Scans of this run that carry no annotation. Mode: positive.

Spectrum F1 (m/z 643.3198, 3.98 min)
86.1020:218 112.0901:83 113.0732:147 115.0919:285 129.1018:120 136.0736:185 159.0925:306 172.1144:137 173.1298:101 185.1327:110 188.0715:493 205.0973:537 215.1442:89 217.0795:163 243.1378:115 263.1405:89 264.1042:249 283.1408:173 284.1418:94 285.1520:118 300.1566:90 309.1158:160 310.1264:98 318.1800:105 326.1451:999 327.1516:214 394.2066:92 643.3243:103

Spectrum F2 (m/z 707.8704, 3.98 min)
120.0829:209 201.1207:235 214.1156:134 231.1723:334 314.1522:150 329.1461:205 415.2563:659 416.2539:219 428.2064:169 428.2386:126 459.2206:166 500.7478:126 527.3212:325 562.3227:284 563.3187:121 575.2756:133 583.7812:337 584.2977:215 592.7767:139 622.8217:342 626.3248:182 640.3312:490 640.8314:218 641.3289:178 649.8403:206 670.3224:134 699.5082:152 707.8605:999

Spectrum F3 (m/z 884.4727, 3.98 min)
228.1387:87 287.1364:86 294.1786:91 373.2466:143 398.1637:514 399.1658:133 401.1653:103 458.2740:94 470.2339:127 494.2217:134 497.2349:195 511.2532:128 622.2770:314 627.2758:123 640.2882:428 641.2900:89 642.3421:999 643.3474:296 721.3425:173 739.3591:369 740.3594:280 853.8681:109 854.3760:115 866.4473:119 880.8727:135 881.8794:99 882.1055:121 884.4659:823

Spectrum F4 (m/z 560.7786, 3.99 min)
86.1007:118 120.0841:69 132.1048:190 186.0919:124 213.0895:160 223.1083:999 224.1113:122 231.1708:352 240.1326:63 243.1335:66 251.1031:646 252.1034:73 263.1370:88 269.1237:85 270.1083:128 287.1342:300 301.1130:60 370.1695:162 380.1459:818 381.1453:199 398.1654:747 399.1682:135 400.1737:62 469.2379:106 493.2306:206 494.2322:65 497.2340:230 511.2478:66

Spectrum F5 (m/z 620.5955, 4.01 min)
165.0758:204 180.1166:201 215.1109:225 215.1426:303 216.0989:282 226.1177:247 230.1134:999 231.1135:268 243.1376:462 244.1382:210 301.1824:234 302.1596:271 314.1736:291 315.1871:215 342.2207:241 395.2223:262 429.2385:219 479.0923:208 514.2172:210 540.8136:196 564.7585:194 584.3430:259 585.2952:192 585.9889:262 590.7893:245 602.9882:234 606.2415:203 618.3802:197

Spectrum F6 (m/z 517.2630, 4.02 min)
86.0987:185 120.0832:999 132.1039:338 136.0769:339 167.0812:211 172.0792:215 186.0874:161 197.1302:192 213.0881:537 215.1369:198 231.1700:610 241.0829:173 241.1220:186 243.1341:225 265.1166:523 279.1748:284 287.1335:550 293.1125:796 301.1213:144 326.1853:184 370.1779:210 380.1591:207 388.1544:148 398.1655:880 406.2159:162 480.2179:150 483.2478:150 497.2277:220

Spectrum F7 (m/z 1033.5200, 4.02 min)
227.0941:21 359.2193:25 371.2805:25 398.1643:29 399.1605:20 406.2018:44 408.2009:31 497.2337:50 498.2401:22 602.2668:27 618.2790:47 628.3284:402 629.3323:68 675.2864:33 676.2981:29 741.4083:110 742.4082:34 754.4128:28 803.3635:97 804.3508:57 814.8921:22 844.6143:22 902.4227:125 903.4293:47 904.4465:37 1015.5270:22 1016.4970:28 1033.5187:999

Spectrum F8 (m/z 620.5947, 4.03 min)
87.1037:251 120.0810:410 132.1020:234 159.0921:249 169.1317:249 229.1598:430 230.1174:999 241.2032:245 255.1470:253 358.2327:245 374.1993:273 389.1684:382 415.2302:314 457.7101:288 484.7433:258 496.2815:286 504.6101:266 530.6364:290 534.2303:281 536.2285:236 541.9489:249 547.7161:251 547.7606:290 569.0917:249 573.2562:297 582.3333:262 601.1875:275 607.0461:253

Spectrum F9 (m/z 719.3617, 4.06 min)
215.1398:87 229.1588:147 263.1383:999 279.1332:131 342.2025:87 344.1465:324 410.2109:86 434.2347:90 436.2133:96 444.2182:94 454.2272:138 457.2253:321 528.9528:87 535.2883:112 546.8278:84 553.2798:131 554.3025:119 555.3121:89 586.2976:87 594.8296:97 635.3146:94 681.2968:91 702.3675:105 716.3682:273 716.9316:109 717.3696:153 717.4177:201 719.3600:240

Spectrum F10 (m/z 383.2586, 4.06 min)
83.0502:579 86.1007:405 87.1039:325 97.0685:280 110.0746:677 116.1102:295 120.0862:507 127.0754:267 143.1167:340 158.1147:305 159.0919:332 166.0901:417 175.1582:267 186.0500:285 188.0819:265 204.0181:280 207.1382:275 227.1477:240 299.8406:280 302.1649:287 304.2107:999 304.7142:884 305.2061:277 311.1413:250 333.1194:245 342.2228:280 344.1527:245 346.2377:242

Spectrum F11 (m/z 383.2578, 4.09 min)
83.0547:561 84.0508:120 99.0855:91 113.0635:152 116.1064:91 117.0775:122 120.0839:265 123.0821:156 128.1087:140 129.1030:120 140.0695:91 168.1411:111 186.1486:122 188.0832:100 201.1245:117 207.1400:90 213.1373:93 226.1250:122 228.0658:91 261.8903:124 300.2146:178 304.2119:999 304.7157:189 315.1579:115 346.2156:116 355.1634:93 358.1766:96 360.1381:97

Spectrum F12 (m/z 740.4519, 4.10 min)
86.1006:164 120.0817:279 167.0809:95 185.0885:88 185.1274:108 229.1533:439 230.1664:88 259.1131:98 260.1121:110 276.1367:97 278.1519:92 279.1715:255 286.1408:119 314.1449:154 332.1579:363 333.1640:121 342.1976:253 399.2235:238 400.2214:100 413.2375:143 413.2737:126 441.2634:105 452.2791:84 463.2548:999 464.2542:321 484.3142:88 512.3027:183 513.3044:85

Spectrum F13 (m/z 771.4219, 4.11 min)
182.0815:139 227.1829:148 230.1158:235 231.1168:130 274.1069:184 316.1500:335 355.1606:135 375.2216:179 413.2379:173 429.2332:376 430.2403:213 493.2711:141 500.2740:433 501.2693:298 524.7329:138 529.7162:134 540.9940:137 553.2983:171 590.2530:146 603.3094:160 639.3206:155 658.3530:186 730.4587:134 751.9174:131 768.4171:262 769.3345:142 769.3906:182 771.4199:999

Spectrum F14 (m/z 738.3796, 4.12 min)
86.0999:102 120.0834:92 165.1035:160 185.0958:101 199.1801:107 201.1187:113 229.1560:238 235.1108:165 242.0838:92 263.1406:91 276.1354:118 279.1737:213 284.1962:142 314.1487:125 327.1728:97 332.1600:257 342.2026:213 373.1882:84 399.2210:366 413.2689:85 413.3118:80 414.2428:92 459.1697:84 463.2515:999 464.2598:259 465.2551:120 512.3036:322 738.3746:117

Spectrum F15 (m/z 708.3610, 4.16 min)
86.1011:190 185.1005:99 221.1232:117 229.1578:120 244.1004:102 245.1270:94 270.1760:98 280.1692:120 314.1507:179 359.1196:176 397.2411:150 415.2532:999 416.2539:303 425.2531:201 430.1568:355 544.3078:100 562.3182:677 563.3197:250 572.3071:123 584.2680:138 585.2775:108 593.2839:105 624.3032:96 640.8182:299 641.3143:250 649.8309:141 684.2955:199 708.3566:122

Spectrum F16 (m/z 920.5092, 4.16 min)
187.1486:278 258.1095:244 263.1468:139 301.1153:157 318.1945:140 357.1690:182 409.1654:136 425.2514:169 448.2081:138 472.2414:161 496.2705:180 504.2447:268 514.2892:299 544.2344:218 567.3282:172 571.2966:276 585.3233:423 593.2950:162 656.3915:346 657.3052:359 657.3871:164 684.3839:999 685.4028:521 706.3751:165 831.4663:248 832.4426:210 902.5146:137 920.5084:970

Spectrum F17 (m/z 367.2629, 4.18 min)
83.0536:572 84.0563:108 88.0820:79 98.1016:103 103.0573:46 113.0630:79 116.0735:401 116.1099:736 117.1126:72 118.0911:92 119.0899:47 120.0836:272 127.0804:69 140.1462:108 143.1199:152 158.1190:999 158.1529:155 159.1220:61 167.0813:144 170.1544:254 185.0929:59 199.1832:84 215.0946:45 229.1341:43 314.1466:60 324.6655:45 325.1847:47 342.2806:64

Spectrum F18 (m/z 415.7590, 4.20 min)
86.1011:252 116.0712:219 117.0721:65 120.0835:999 129.1038:365 157.0615:58 183.1472:102 184.1106:70 184.1424:63 198.1245:119 199.1804:120 226.1210:130 227.1150:72 228.1313:104 229.1212:133 233.1623:139 243.1469:209 259.1137:87 278.1241:126 312.1403:61 318.1246:61 325.1844:83 335.1408:83 336.1426:59 339.2196:58 342.2173:71 356.2259:74 412.2400:65

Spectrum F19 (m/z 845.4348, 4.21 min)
185.0956:82 229.1527:64 263.1537:74 276.1411:87 415.2568:183 519.2130:95 562.3362:80 577.7954:70 663.2969:77 670.2805:101 685.0845:62 699.2643:65 706.9496:73 733.4310:69 752.8741:72 772.0685:67 813.0178:67 829.3276:75 831.9866:70 835.4329:103 839.1330:77 840.7701:71 842.4623:76 843.1250:702 843.3765:999 843.6262:945 843.8824:880 845.4319:382

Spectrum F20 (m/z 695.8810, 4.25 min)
120.0833:153 129.1039:210 136.0747:97 166.0880:179 240.0969:323 242.1860:191 258.1083:999 265.1538:407 329.1810:354 357.1752:961 358.1799:274 393.2485:457 394.2525:172 428.2128:919 429.2160:167 472.2368:125 506.3325:173 507.2825:90 527.2797:376 528.2799:160 563.8094:290 564.3116:124 564.8106:97 600.3347:101 613.3396:145 614.3141:98 662.4177:132 686.8740:114

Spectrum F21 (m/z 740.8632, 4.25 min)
199.1178:90 245.1274:211 261.0872:166 263.1386:999 264.1427:270 265.1346:114 269.1555:105 342.1968:93 351.2060:130 387.1869:91 392.1928:140 393.1872:90 423.7567:106 468.1637:91 478.2699:128 484.0003:97 501.2315:97 503.2803:108 505.2105:106 505.7323:93 552.2440:95 610.8199:303 611.3108:231 633.3453:112 714.3781:218 737.3967:87 738.8831:95 740.8524:209

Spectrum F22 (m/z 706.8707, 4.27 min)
188.1497:146 230.1551:176 240.1020:174 253.1139:165 256.1643:150 258.1089:521 259.1008:137 263.1343:272 265.1541:259 357.1738:628 393.2455:275 428.2074:319 429.2351:186 506.3369:209 507.3338:156 527.2783:136 528.2792:220 556.8038:206 563.8046:148 564.3117:404 613.3397:171 613.8503:275 624.3490:153 624.8428:128 663.8243:129 704.4700:141 704.8685:142 706.8689:999

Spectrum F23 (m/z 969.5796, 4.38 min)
120.0833:130 313.1832:98 316.1652:127 324.2280:165 379.2034:97 395.3059:117 431.1824:123 440.2442:149 510.8210:101 547.2803:739 548.2778:154 599.9594:126 678.9636:102 707.3154:139 738.4777:117 743.4150:472 744.4005:213 745.4079:173 756.3484:162 851.1547:102 851.7406:101 921.9835:117 953.5527:123 965.5287:153 966.4757:150 967.4984:97 967.8929:98 969.5773:999

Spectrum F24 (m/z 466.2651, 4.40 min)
86.0990:207 87.0596:105 120.0851:92 132.1042:280 148.0606:87 155.1141:81 159.0934:999 159.1139:727 160.1020:154 183.1509:94 187.1119:179 200.1453:94 201.1230:143 245.1835:131 252.1444:80 255.1678:119 269.1586:120 272.1695:369 273.1776:91 287.1688:157 297.1502:144 301.1690:80 370.1430:89 373.1858:544 374.1886:201 382.2336:79 411.2092:78 456.2573:82

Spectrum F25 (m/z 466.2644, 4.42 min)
86.1008:261 132.1028:278 159.0928:999 159.1136:522 160.0957:135 160.1160:85 173.1316:63 183.1220:60 187.0883:102 187.1056:164 200.1421:66 201.1276:70 245.1826:79 269.1577:92 272.1741:327 273.1776:77 286.1523:70 287.1673:198 297.1542:253 300.1696:123 315.1663:90 340.2407:64 357.2108:77 370.1719:106 373.1860:353 400.2585:64 415.1985:58 438.2255:59

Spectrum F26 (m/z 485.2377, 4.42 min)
159.0928:108 201.1178:75 229.1226:109 259.1964:84 314.2224:60 325.1456:68 341.1393:71 348.1448:149 349.1510:182 349.6542:198 357.1524:115 363.1513:150 372.1550:293 372.1884:74 372.6503:95 373.1656:81 375.6767:67 390.6809:134 402.2138:75 405.6911:71 406.1888:59 419.6917:83 428.6945:669 429.2007:208 429.6974:81 430.1966:60 476.7337:136 485.2370:999

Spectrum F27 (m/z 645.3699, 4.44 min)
86.0993:35 115.0863:40 129.1042:46 159.0930:37 183.1439:35 186.0882:62 202.0839:66 203.1344:36 229.1554:495 243.1510:45 299.1378:67 342.2337:44 503.7196:36 517.2960:82 520.8206:34 531.2872:34 547.5245:34 553.5878:33 554.1193:33 588.8293:48 589.3364:47 618.0583:45 620.6019:40 635.2831:39 635.8450:36 643.0995:45 643.8307:53 645.3649:999

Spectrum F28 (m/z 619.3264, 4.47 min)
120.0842:845 130.0674:193 136.0746:195 162.0896:201 197.0861:219 201.1230:227 207.1078:308 224.0989:197 274.1171:195 285.0037:270 300.1665:225 302.1451:999 303.1475:298 313.1616:375 324.0799:197 336.9647:231 354.0191:201 377.2538:188 383.2803:367 443.6919:233 475.9848:247 478.0012:259 504.2619:261 532.7057:235 537.2775:199 539.9985:472 573.9459:219 592.0295:213

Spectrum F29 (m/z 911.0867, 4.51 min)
157.0575:94 187.1463:105 252.1597:95 263.1372:93 350.2062:99 353.1939:100 384.1771:118 439.2890:119 445.2499:104 494.0377:93 569.9918:106 663.3101:110 776.6259:101 856.3905:103 861.3821:99 867.6897:98 870.9808:104 874.0502:104 878.3925:101 886.6843:163 899.8843:114 901.7540:143 904.4752:98 905.0732:188 906.0960:151 908.4549:101 909.4416:195 911.0876:999

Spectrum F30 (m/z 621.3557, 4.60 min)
104.0567:450 129.1058:446 136.0809:393 155.0960:651 174.2067:446 187.1445:888 201.0876:393 229.1546:491 235.1235:401 277.1607:389 282.1893:491 302.1720:602 308.0849:487 320.1652:397 346.1291:422 393.1338:405 496.3907:438 519.2249:410 536.2881:537 543.6151:475 544.1032:692 548.8344:442 570.6879:528 573.2044:418 589.6159:581 608.7104:483 612.3177:999 619.7411:450

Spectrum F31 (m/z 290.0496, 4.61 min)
103.0553:53 117.0694:68 124.0104:52 127.0498:84 129.0734:64 130.9369:43 131.0496:51 133.1351:38 158.9765:226 159.0343:41 160.9728:51 161.0007:68 162.0239:45 165.0700:71 166.0874:58 202.0788:132 203.0396:37 203.0831:284 203.1553:56 204.0853:40 238.0551:999 240.0531:278 240.0802:54 241.0351:43

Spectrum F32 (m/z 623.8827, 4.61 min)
109.0663:45 147.1186:46 170.0200:44 184.1166:56 185.1653:46 187.1456:159 188.1490:45 235.0792:40 247.1124:107 272.1622:36 411.6945:40 468.6909:54 496.7648:36 541.0806:59 542.5015:40 544.2990:40 547.7969:40 554.7956:36 561.9910:41 564.6801:51 565.8419:51 582.3348:37 595.2850:42 595.7397:53 617.6918:44 621.3622:40 622.0273:999 622.1395:38

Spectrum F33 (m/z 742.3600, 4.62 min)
104.0601:448 129.1077:409 216.0979:688 219.1306:999 227.0996:448 307.1421:431 332.1757:484 333.1233:435 522.7681:604 561.6316:448 564.3099:662 571.7963:426 582.6890:466 586.3142:413 623.8447:511 630.0632:680 643.0839:462 677.4232:462 685.8854:630 686.8683:519 692.8689:666 694.3045:582 694.7695:448 722.7482:586 723.1713:919 725.8253:457 730.9442:448 742.3696:466

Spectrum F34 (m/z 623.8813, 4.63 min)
142.0526:37 155.1350:40 187.1468:154 188.1476:105 198.0567:39 200.1380:46 207.1148:42 215.1413:38 229.1348:49 229.1525:56 230.1631:41 257.1003:56 257.1371:37 259.1219:36 268.1436:37 338.2157:39 371.1965:38 384.1881:39 441.2319:38 531.5735:55 570.8307:40 587.2067:49 592.2830:39 592.8367:46 617.0916:45 621.8557:42 622.0291:999 622.1440:50

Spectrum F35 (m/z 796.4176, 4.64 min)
199.1771:128 217.0833:286 279.1700:205 346.1156:284 370.1321:124 430.2180:143 459.2123:310 572.2912:265 600.8002:134 623.9052:131 643.7700:140 657.8287:227 658.3608:147 664.3716:214 665.3768:241 671.8853:135 676.2532:129 694.0060:140 700.3845:196 714.3765:275 722.9283:127 727.6331:123 759.8793:122 776.3458:152 787.3313:129 790.4380:164 793.0363:152 796.4163:999

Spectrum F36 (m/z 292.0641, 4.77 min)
123.0025:87 128.0634:107 129.0713:159 145.0524:34 158.9776:999 159.9784:72 160.9742:668 161.9773:57

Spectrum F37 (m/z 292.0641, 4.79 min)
123.0013:44 128.0648:92 129.0737:104 158.9777:999 159.9830:128 160.9752:481

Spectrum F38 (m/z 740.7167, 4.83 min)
203.0677:289 211.1438:332 246.0870:403 248.0829:257 262.0401:269 287.1794:257 330.2024:999 331.2200:252 391.2327:297 420.1705:262 457.2269:242 463.7469:272 587.3078:264 613.3112:297 629.0342:247 663.9987:310 667.2974:405 674.6111:330 678.3857:252 701.3465:269 715.3385:304 718.2896:249 722.5421:264 722.7451:277 722.9407:267 734.7150:244 738.3762:455 738.9764:244

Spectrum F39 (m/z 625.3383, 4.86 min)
107.0522:113 185.1072:81 188.0988:78 229.1565:128 244.1248:77 257.1496:84 275.0334:220 275.1526:80 277.0365:92 306.0758:73 337.1072:75 345.1797:77 414.2993:82 444.1895:70 445.2583:86 469.0305:104 495.0077:79 499.3150:92 530.9794:72 562.2416:120 571.3408:77 571.8160:98 574.0232:77 576.6075:85 578.7386:79 618.6891:87 622.0298:999 623.0449:242

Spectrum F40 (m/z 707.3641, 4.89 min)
170.0965:48 200.0928:38 229.1548:999 230.1600:143 237.0455:41 246.0875:188 275.0316:52 283.1620:37 300.1955:52 302.1430:85 303.1541:70 327.1556:56 328.1306:51 345.1594:117 373.1798:135 374.1998:67 535.2952:39 546.7879:37 551.5469:47 587.2932:38 589.6130:47 602.3289:41 607.6458:39 623.2905:44 631.8506:46 645.0262:37 660.3637:38 704.3657:76

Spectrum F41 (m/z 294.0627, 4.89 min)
123.0019:63 128.0640:84 129.0732:163 158.9775:999 159.9825:97 160.9744:813 161.9777:60 162.0254:36 162.9723:127 205.1013:48

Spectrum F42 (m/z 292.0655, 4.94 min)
123.0020:79 128.0642:66 129.0718:135 158.9780:999 159.9809:69 160.9748:534

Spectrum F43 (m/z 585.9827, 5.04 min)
110.0815:67 129.0691:87 136.0750:114 158.9762:167 159.0933:56 160.9734:58 171.1143:57 189.1234:71 190.1062:62 195.0991:56 217.0964:71 275.0388:900 276.0433:280 277.0353:999 278.0415:96 279.0309:331 280.0383:70 288.1453:54 294.0638:106 303.1490:63 343.1021:56 353.2318:59 354.1628:55 383.2235:75 466.0622:64 466.7575:75 471.2399:63 564.3334:58

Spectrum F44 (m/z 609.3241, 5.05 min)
158.9762:142 160.9930:42 173.1340:52 186.1012:38 188.1151:36 201.1233:88 228.1613:47 275.0374:999 276.0463:390 277.0355:802 278.0389:119 279.0321:126 292.0613:97 294.0592:95 306.0850:72 388.0572:51 396.9280:36 458.9890:40 474.1917:45 495.9115:36 516.2160:43 536.1779:51 549.0419:43 552.7286:42 565.9683:37 580.7535:42 581.2853:36 599.3428:42

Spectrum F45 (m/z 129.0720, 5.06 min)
77.0393:116 102.0487:543 103.0515:312 126.0465:409 127.0556:999

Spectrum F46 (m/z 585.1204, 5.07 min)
129.0732:205 158.9781:524 160.9750:320 162.9702:45 275.0389:999 276.0409:273 277.0354:621 278.0403:110 279.0347:52

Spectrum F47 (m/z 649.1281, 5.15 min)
91.0526:35 129.0755:78 158.9785:224 159.9784:45 160.9754:72 275.0377:999 276.0409:187 277.0354:521 278.0416:51 279.0314:78 306.0809:116 307.0902:59 308.0793:77

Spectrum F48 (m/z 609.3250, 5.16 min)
130.0683:58 136.0763:150 158.9745:60 172.1193:58 188.1043:114 253.1213:75 257.0723:108 275.0398:999 275.1527:62 276.0387:126 277.0364:621 278.0482:106 279.0317:160 281.1317:66 283.0793:76 287.1175:130 301.0692:224 301.0998:66 302.0850:158 303.0796:96 305.1383:101 306.0810:222 308.0771:306 389.1864:61 463.2071:86 496.8685:68 536.2654:78 606.1096:107

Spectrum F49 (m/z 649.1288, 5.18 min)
129.0713:56 151.0883:57 158.9778:626 160.9739:103 162.9777:49 175.0919:56 196.1505:55 198.0809:57 218.9192:68 239.1006:51 263.1355:51 275.0405:999 276.0468:145 277.0375:624 278.0401:197 306.0802:97 308.0780:207 313.2234:51 419.2297:63 438.1971:53 460.7452:74 477.7920:55 484.7914:59 497.9617:56 533.2211:57 577.3171:53 608.6050:76 640.3095:51

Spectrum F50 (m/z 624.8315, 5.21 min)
85.0709:50 86.0997:71 120.0890:63 215.1423:44 267.1279:47 275.0410:67 277.0340:98 306.0865:74 309.0815:112 353.1979:43 390.2366:63 394.6809:44 412.7049:55 460.8763:45 473.2861:53 477.9228:63 534.0487:57 534.2511:50 540.0018:81 542.9468:50 549.9412:47 550.2764:73 551.2632:56 559.3290:47 593.3146:50 602.3147:49 622.0247:999 623.0335:229

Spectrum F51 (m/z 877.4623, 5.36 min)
182.0819:229 201.1237:310 216.0980:554 295.1653:753 296.1685:260 382.1949:616 383.1980:265 495.2807:563 496.2897:170 515.2265:307 630.3289:294 630.8282:424 665.3901:185 686.8644:327 687.3642:238 721.3783:540 721.8825:431 730.3835:316 777.3569:292 777.9188:946 778.3638:223 778.4193:999 778.9199:483 787.4285:260 793.4492:513 794.4495:199 848.4062:202 877.4640:367

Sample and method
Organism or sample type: Homo sapiens
Mass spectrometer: maXis
Study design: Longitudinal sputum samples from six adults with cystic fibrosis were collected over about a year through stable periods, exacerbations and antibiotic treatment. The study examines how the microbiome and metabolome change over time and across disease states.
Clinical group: cystic fibrosis
Extract: ethyl acetate and methanol
Method: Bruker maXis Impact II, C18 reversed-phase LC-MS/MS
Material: sputum
Data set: Longitudinal CF Sputum Samples
Tags: Cystic Fibrosis
